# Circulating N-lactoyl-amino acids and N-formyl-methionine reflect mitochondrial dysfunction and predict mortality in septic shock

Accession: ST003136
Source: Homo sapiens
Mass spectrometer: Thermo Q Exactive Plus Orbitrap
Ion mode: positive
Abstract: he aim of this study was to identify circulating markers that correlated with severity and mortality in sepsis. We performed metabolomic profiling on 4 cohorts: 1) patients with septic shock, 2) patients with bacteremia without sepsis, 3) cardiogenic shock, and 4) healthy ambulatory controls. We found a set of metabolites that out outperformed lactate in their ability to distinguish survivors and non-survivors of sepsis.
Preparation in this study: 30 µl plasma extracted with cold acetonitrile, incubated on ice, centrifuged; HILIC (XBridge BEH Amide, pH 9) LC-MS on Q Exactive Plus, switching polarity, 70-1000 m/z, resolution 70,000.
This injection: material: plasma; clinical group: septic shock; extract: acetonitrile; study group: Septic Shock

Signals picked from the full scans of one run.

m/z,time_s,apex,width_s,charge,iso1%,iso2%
178.865,329,1.2e5,14,-,-,-
358.814,329,7.9e4,7,-,-,-
180.871,330,1.1e6,15,-,-,-
138.920,330,1.0e6,18,-,-,-
112.896,330,6.1e5,15,-,-,-
376.825,330,4.0e5,9,-,-,-
265.035,330,4.0e5,5,-,-,-
180.966,330,3.7e5,14,-,-,-
432.851,330,3.7e5,10,-,-,-
390.858,330,2.7e5,7,-,-,-
86.909,330,2.2e5,16,-,-,-
793.762,330,2.1e5,6,-,-,-
526.772,330,2.1e5,10,-,-,-
632.803,330,1.8e5,10,-,-,-
137.819,330,1.6e5,13,-,-,-
572.780,330,1.6e5,9,-,-,-
697.782,330,1.4e5,6,-,-,-
256.300,330,1.4e5,15,-,-,-
227.079,330,1.3e5,5,-,-,-
562.883,331,1.0e6,6,-,-,-
660.863,331,9.1e5,5,-,-,-
207.978,331,8.8e5,5,-,-,-
464.906,331,8.5e5,6,-,-,-
401.856,331,7.8e5,6,-,-,-
684.878,331,4.6e5,5,-,-,-
586.901,331,4.5e5,5,-,-,-
692.898,331,4.3e5,5,-,-,-
756.839,331,4.3e5,3,-,-,-
502.842,331,4.1e5,6,-,-,-
499.833,331,4.0e5,5,-,-,-
698.795,331,3.6e5,5,-,-,-
406.864,331,3.4e5,6,-,-,-
695.785,331,3.3e5,6,-,-,-
559.853,331,3.3e5,5,-,-,-
368.926,331,3.2e5,5,-,-,-
753.828,331,3.1e5,5,-,-,-
172.973,331,2.8e5,5,-,-,-
464.887,331,2.4e5,5,-,-,-
365.916,331,2.4e5,5,-,-,-
515.864,331,2.3e5,5,-,-,-
461.877,331,2.1e5,7,-,-,-
597.809,331,2.0e5,7,-,-,-
223.931,331,1.7e5,6,-,-,-
662.818,331,1.5e5,6,-,-,-
234.796,331,1.4e5,12,-,-,-
795.761,331,1.3e5,8,-,-,-
123.920,331,1.2e5,13,-,-,-
473.808,331,1.1e5,12,-,-,-
79.925,331,8.7e4,12,-,-,-
319.910,332,1.2e6,7,-,-,-
292.970,332,1.2e6,5,-,-,-
687.888,332,1.2e6,5,-,-,-
224.943,332,9.6e5,6,-,-,-
589.911,332,9.6e5,5,-,-,-
404.866,332,8.9e5,6,-,-,-
390.947,332,8.9e5,5,-,-,-
221.933,332,8.8e5,5,-,-,-
491.934,332,8.5e5,5,-,-,-
395.955,332,7.5e5,5,-,-,-
297.979,332,6.7e5,5,-,-,-
592.921,332,6.0e5,5,-,-,-
690.898,332,5.8e5,5,-,-,-
494.945,332,4.9e5,5,-,-,-
306.889,332,4.8e5,6,-,-,-
324.918,332,4.5e5,5,-,-,-
136.887,332,4.1e5,7,-,-,-
366.911,332,4.1e5,6,-,-,-
591.910,332,4.1e5,5,-,-,-
300.989,332,4.0e5,3,-,-,-
363.901,332,3.7e5,5,-,-,-
488.924,332,3.6e5,5,-,-,-
303.879,332,3.4e5,6,-,-,-
321.908,332,3.3e5,6,-,-,-
403.853,332,2.8e5,5,-,-,-
562.863,332,2.6e5,6,-,-,-
392.945,332,2.4e5,5,-,-,-
657.827,332,2.3e5,5,-,-,-
518.874,332,2.2e5,5,-,-,-
226.941,332,2.0e5,5,-,-,-
169.963,332,2.0e5,6,-,-,-
136.918,332,1.9e5,12,-,-,-
785.864,332,1.9e5,5,-,-,-
417.887,332,1.7e5,5,-,-,-
420.897,332,1.7e5,6,-,-,-
504.841,332,1.6e5,6,-,-,-
153.003,332,1.5e5,6,-,-,-
308.887,332,1.3e5,5,-,-,-
348.957,332,1.2e5,6,-,-,-
564.862,332,1.1e5,7,-,-,-
176.796,332,1.1e5,15,-,-,-
98.926,333,2.4e5,15,-,-,-
362.855,333,1.7e5,6,-,-,-
345.947,333,1.4e5,5,-,-,-
501.812,333,1.3e5,6,-,-,-
504.822,333,1.1e5,5,-,-,-
176.849,333,9.0e4,14,-,-,-
305.965,334,1.2e6,5,-,-,-
152.022,334,1.2e6,5,-,-,-
343.981,334,7.5e5,5,-,-,-
308.984,334,6.8e5,5,-,-,-
213.006,334,6.4e5,5,-,-,-
155.041,334,4.9e5,5,-,-,-
245.944,334,3.2e5,5,-,-,-
248.002,334,2.2e5,6,-,-,-
441.958,334,1.7e5,5,-,-,-
176.887,334,1.7e5,12,-,-,-
136.960,334,1.6e5,14,-,-,-
133.074,334,9.3e4,6,-,-,-
243.093,336,2.4e5,5,-,-,-
170.092,337,1.2e6,9,-,-,-
314.787,337,1.1e6,6,-,-,-
232.842,337,1.0e6,7,-,-,-
276.832,337,7.8e5,8,-,-,-
298.045,337,6.6e5,6,-,-,-
376.788,337,6.0e5,6,-,-,-
412.764,337,3.7e5,16,-,-,-
316.785,337,3.1e5,7,-,-,-
476.744,337,2.9e5,6,-,-,-
474.764,337,2.8e5,6,-,-,-
234.840,337,2.7e5,10,-,-,-
278.830,337,2.7e5,5,-,-,-
414.744,337,2.6e5,6,-,-,-
378.786,337,1.8e5,9,-,-,-
370.753,337,1.6e5,5,-,-,-
338.832,337,1.6e5,16,-,-,-
476.763,337,1.3e5,16,-,-,-
76.076,338,1.1e6,6,-,-,-
203.087,338,9.6e5,8,-,-,-
208.119,338,7.5e5,8,-,-,-
379.286,338,7.5e5,5,-,-,-
201.066,338,2.2e5,6,-,-,-
638.700,338,1.5e5,5,-,-,-
229.155,338,1.5e5,6,-,-,-
100.076,338,1.4e5,7,-,-,-
99.055,338,8.6e4,7,-,-,-
416.741,338,6.9e4,5,-,-,-
172.166,339,1.1e6,5,-,-,-
361.173,339,7.5e5,5,1,19,-
103.039,339,4.8e5,5,-,-,-
178.951,339,3.7e5,5,-,-,-
175.108,339,2.3e5,5,-,-,-
146.081,339,7.1e4,6,-,-,-
317.056,340,1.0e6,5,-,-,-
78.956,340,5.8e5,4,-,-,-
111.148,340,4.4e5,5,-,-,-
166.135,340,3.3e5,5,-,-,-
84.044,340,3.0e5,5,-,-,-
162.899,341,6.8e5,5,-,-,-
274.910,341,5.7e5,3,-,-,-
83.060,341,4.3e5,5,-,-,-
203.070,341,3.8e5,8,-,-,-
141.998,341,2.3e5,7,-,-,-
282.071,343,1.2e6,5,-,-,-
472.940,343,1.2e6,5,-,-,-
410.038,343,1.2e6,7,-,-,-
291.128,343,1.1e6,7,-,-,-
718.948,343,9.4e5,3,-,-,-
546.955,343,9.1e5,7,-,-,-
122.964,343,9.0e5,7,-,-,-
492.041,343,8.8e5,7,-,-,-
636.946,343,8.2e5,7,-,-,-
298.025,343,8.1e5,7,-,-,-
301.035,343,6.7e5,9,-,-,-
430.104,343,6.7e5,9,-,-,-
357.157,343,6.3e5,6,-,-,-
337.036,344,1.1e6,5,-,-,-
694.987,344,1.0e6,8,-,-,-
257.143,344,8.9e5,5,-,-,-
255.033,344,8.4e5,5,-,-,-
574.044,344,8.2e5,6,-,-,-
105.029,344,7.8e5,16,-,-,-
628.958,344,6.0e5,9,-,-,-
656.047,344,5.4e5,7,-,-,-
616.977,344,4.8e5,9,-,-,-
288.079,344,4.5e5,9,-,-,-
858.993,344,4.3e5,6,-,-,-
698.980,344,4.0e5,6,-,-,-
294.235,344,4.0e5,6,-,-,-
532.981,344,2.9e5,7,-,-,-
542.927,344,2.1e5,10,-,-,-
534.493,345,1.1e6,6,-,-,-
858.031,345,1.1e6,5,-,-,-
391.980,345,1.0e6,6,-,-,-
299.984,345,8.9e5,6,-,-,-
535.497,345,8.8e5,5,-,-,-
637.988,345,8.6e5,5,-,-,-
739.501,345,7.4e5,6,-,-,-
165.100,345,6.6e5,8,-,-,-
778.034,345,6.4e5,5,-,-,-
268.848,345,5.8e5,10,-,-,-
669.478,345,5.5e5,7,-,-,-
135.977,345,5.4e5,5,-,-,-
780.502,345,5.3e5,6,-,-,-
244.954,345,4.9e5,33,-,-,-
251.983,345,4.6e5,34,-,-,-
370.082,345,4.5e5,7,-,-,-
927.028,345,4.3e5,16,-,-,-
159.996,345,4.2e5,8,-,-,-
439.160,345,4.0e5,10,-,-,-
187.009,345,3.6e5,8,-,-,-
